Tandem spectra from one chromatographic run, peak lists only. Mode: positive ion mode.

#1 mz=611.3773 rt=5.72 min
89.060 ... 34
103.074 ... 100
161.061 ... 34
161.125 ... 35
162.094 ... 43
205.146 ... 43
233.128 ... 39
247.149 ... 34
253.156 ... 39
279.173 ... 34
308.901 ... 36
461.267 ... 34
609.318 ... 48
609.371 ... 68

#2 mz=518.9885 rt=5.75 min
103.075 ... 73
117.088 ... 59
144.066 ... 42
235.161 ... 39
247.143 ... 45
274.991 ... 38
348.148 ... 42
357.281 ... 40
498.501 ... 50
501.310 ... 63
507.497 ... 100
510.515 ... 40
517.307 ... 53
517.405 ... 47

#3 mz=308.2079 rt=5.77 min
173.932 ... 100
185.913 ... 78
193.116 ... 46
200.107 ... 39
200.860 ... 43
221.065 ... 78
233.130 ... 57
257.164 ... 61
287.137 ... 67
288.108 ... 60
290.896 ... 51
296.677 ... 40
299.114 ... 42
305.058 ... 44

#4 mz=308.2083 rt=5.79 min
143.001 ... 65
149.095 ... 94
218.865 ... 84
234.846 ... 22
241.196 ... 84
268.884 ... 69
286.063 ... 69
287.071 ... 95
291.206 ... 62
299.175 ... 100
306.144 ... 19

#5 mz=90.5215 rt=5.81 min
79.017 ... 54
88.023 ... 100

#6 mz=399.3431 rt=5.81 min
296.294 ... 100
297.298 ... 23
298.299 ... 4

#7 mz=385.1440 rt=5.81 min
225.154 ... 12
261.177 ... 34
269.180 ... 11
279.186 ... 12
287.189 ... 52
288.193 ... 16
305.200 ... 38
306.211 ... 10
367.148 ... 100
367.234 ... 13
367.286 ... 11
368.147 ... 14
369.154 ... 15
371.353 ... 10

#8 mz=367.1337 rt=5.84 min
101.059 ... 37
179.181 ... 32
223.137 ... 34
226.157 ... 31
243.157 ... 33
254.139 ... 33
269.179 ... 32
269.206 ... 36
277.167 ... 37
285.171 ... 48
287.183 ... 100
289.172 ... 41
289.229 ... 41
305.199 ... 41

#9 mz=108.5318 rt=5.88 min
90.524 ... 14
96.010 ... 62
97.511 ... 56
98.510 ... 100
98.566 ... 9
98.763 ... 14
99.528 ... 82

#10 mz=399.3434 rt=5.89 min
132.065 ... 11
157.120 ... 8
174.154 ... 8
181.082 ... 13
197.102 ... 13
268.163 ... 8
296.297 ... 100
297.299 ... 25
299.033 ... 9
323.111 ... 9
354.672 ... 12
363.930 ... 8
392.201 ... 9
397.717 ... 9

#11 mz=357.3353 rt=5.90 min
99.065 ... 3
118.084 ... 3
143.096 ... 4
152.114 ... 3
210.059 ... 3
269.919 ... 3
271.927 ... 10
284.864 ... 4
296.293 ... 100
297.300 ... 18
298.319 ... 3
337.179 ... 3
339.187 ... 3
349.242 ... 3

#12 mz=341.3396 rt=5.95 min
111.081 ... 5
163.071 ... 15
219.071 ... 4
236.884 ... 6
261.912 ... 4
269.068 ... 4
285.089 ... 5
296.294 ... 100
297.296 ... 16
300.053 ... 4
302.901 ... 4
328.195 ... 6
330.907 ... 4
339.276 ... 5

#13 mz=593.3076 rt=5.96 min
103.075 ... 55
109.063 ... 100
161.117 ... 64
191.133 ... 66
324.179 ... 58
325.211 ... 84
345.196 ... 60
402.187 ... 60
405.225 ... 69
417.816 ... 58
452.199 ... 56
534.262 ... 53
547.248 ... 53
591.362 ... 99

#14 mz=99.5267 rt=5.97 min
74.933 ... 49
79.018 ... 96
96.008 ... 100
97.007 ... 100
97.027 ... 87

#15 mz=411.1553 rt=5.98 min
199.083 ... 26
223.136 ... 30
241.145 ... 36
243.160 ... 56
261.174 ... 53
287.187 ... 58
311.185 ... 24
313.200 ... 100
331.218 ... 71
349.224 ... 29
389.135 ... 23
392.857 ... 34
393.160 ... 100
409.095 ... 26

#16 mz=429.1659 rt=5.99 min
227.075 ... 27
243.174 ... 17
245.181 ... 14
253.162 ... 17
259.153 ... 15
320.180 ... 15
365.886 ... 14
367.130 ... 16
381.355 ... 14
393.155 ... 27
394.165 ... 26
411.170 ... 100
412.172 ... 38
427.238 ... 15

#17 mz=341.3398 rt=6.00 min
99.116 ... 4
153.020 ... 7
218.054 ... 4
239.236 ... 4
247.083 ... 4
289.111 ... 4
296.294 ... 100
297.298 ... 38
298.299 ... 5
298.938 ... 4
331.693 ... 4
339.100 ... 5
339.231 ... 5
339.296 ... 5

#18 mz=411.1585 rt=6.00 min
111.082 ... 39
223.142 ... 44
241.144 ... 49
243.158 ... 34
254.845 ... 43
261.169 ... 66
277.166 ... 37
287.188 ... 53
305.204 ... 35
326.663 ... 37
331.219 ... 100
349.228 ... 44
393.169 ... 56
409.295 ... 38

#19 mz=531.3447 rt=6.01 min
87.039 ... 51
232.128 ... 44
249.123 ... 43
267.168 ... 44
337.148 ... 42
374.245 ... 55
449.824 ... 53
471.315 ... 43
498.999 ... 52
507.498 ... 42
511.014 ... 42
527.239 ... 43
529.310 ... 57
529.363 ... 100

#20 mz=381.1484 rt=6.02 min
241.156 ... 28
243.167 ... 28
243.218 ... 19
245.171 ... 18
261.173 ... 28
281.169 ... 19
301.205 ... 100
319.216 ... 46
337.231 ... 35
342.056 ... 17
344.884 ... 22
360.992 ... 21
363.151 ... 47
379.246 ... 17

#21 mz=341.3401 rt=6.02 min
85.087 ... 5
163.078 ... 12
169.067 ... 9
196.123 ... 6
219.093 ... 7
232.133 ... 7
245.241 ... 18
269.059 ... 7
296.294 ... 100
297.300 ... 45
301.104 ... 6
307.204 ... 6
321.877 ... 7
326.022 ... 6

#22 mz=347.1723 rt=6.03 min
196.910 ... 16
227.113 ... 12
241.195 ... 9
249.130 ... 19
255.865 ... 16
259.083 ... 11
266.138 ... 13
267.231 ... 100
267.265 ... 18
291.128 ... 13
309.088 ... 11
326.050 ... 14
328.233 ... 10
335.057 ... 13

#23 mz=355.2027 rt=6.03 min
107.071 ... 100
109.100 ... 34
239.118 ... 31
244.045 ... 41
245.233 ... 23
251.123 ... 23
257.887 ... 26
263.237 ... 39
296.299 ... 61
330.935 ... 35
338.058 ... 27
338.174 ... 35
353.139 ... 24
353.669 ... 29

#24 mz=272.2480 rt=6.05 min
97.102 ... 29
111.077 ... 38
111.114 ... 27
153.125 ... 14
167.138 ... 31
220.866 ... 13
229.954 ... 30
237.222 ... 100
238.223 ... 33
255.233 ... 48
262.918 ... 54
270.326 ... 31

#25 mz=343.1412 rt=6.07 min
105.033 ... 26
106.038 ... 3
107.092 ... 2
163.075 ... 100
164.080 ... 5
164.125 ... 3
296.292 ... 15
297.290 ... 3
341.352 ... 16

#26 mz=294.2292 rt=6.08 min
109.065 ... 87
131.088 ... 95
133.088 ... 68
135.115 ... 100
137.132 ... 54
139.074 ... 46
149.141 ... 60
179.138 ... 89
196.135 ... 78
235.145 ... 57
245.077 ... 47
247.091 ... 63
277.224 ... 89

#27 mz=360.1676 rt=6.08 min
105.031 ... 23
106.035 ... 12
127.114 ... 7
159.084 ... 7
162.796 ... 5
163.074 ... 100
164.077 ... 8
245.185 ... 5
253.927 ... 10
264.235 ... 6
283.084 ... 5
309.905 ... 5
335.222 ... 5
343.159 ... 12

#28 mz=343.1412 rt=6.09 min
99.078 ... 2
105.033 ... 23
162.819 ... 3
163.075 ... 100
164.080 ... 16
165.085 ... 6
203.912 ... 3
209.045 ... 3
269.183 ... 3
296.292 ... 18
297.304 ... 4
325.254 ... 2
327.196 ... 2
341.351 ... 32

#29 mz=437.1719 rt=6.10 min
219.172 ... 24
225.153 ... 26
261.176 ... 60
287.188 ... 90
313.201 ... 27
331.210 ... 46
349.229 ... 24
355.287 ... 26
357.233 ... 42
365.143 ... 29
375.243 ... 77
376.247 ... 54
419.180 ... 100
420.179 ... 66

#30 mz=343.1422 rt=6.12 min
105.033 ... 30
106.033 ... 3
112.084 ... 3
129.052 ... 3
163.075 ... 100
164.078 ... 6
171.136 ... 3
190.111 ... 3
209.146 ... 3
296.295 ... 13
325.055 ... 3
327.202 ... 3
338.886 ... 3
341.349 ... 22

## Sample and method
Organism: Homo sapiens
Mass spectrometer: maXis
Preparation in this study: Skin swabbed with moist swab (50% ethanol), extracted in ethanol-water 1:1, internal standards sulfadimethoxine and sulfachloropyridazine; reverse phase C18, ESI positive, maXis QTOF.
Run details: material: facial skin swab; method: C18 reverse phase, ESI positive, maXis; extract: ethanol-water 1:1; clinical group: healthy
Dataset: Shiseido skin samples
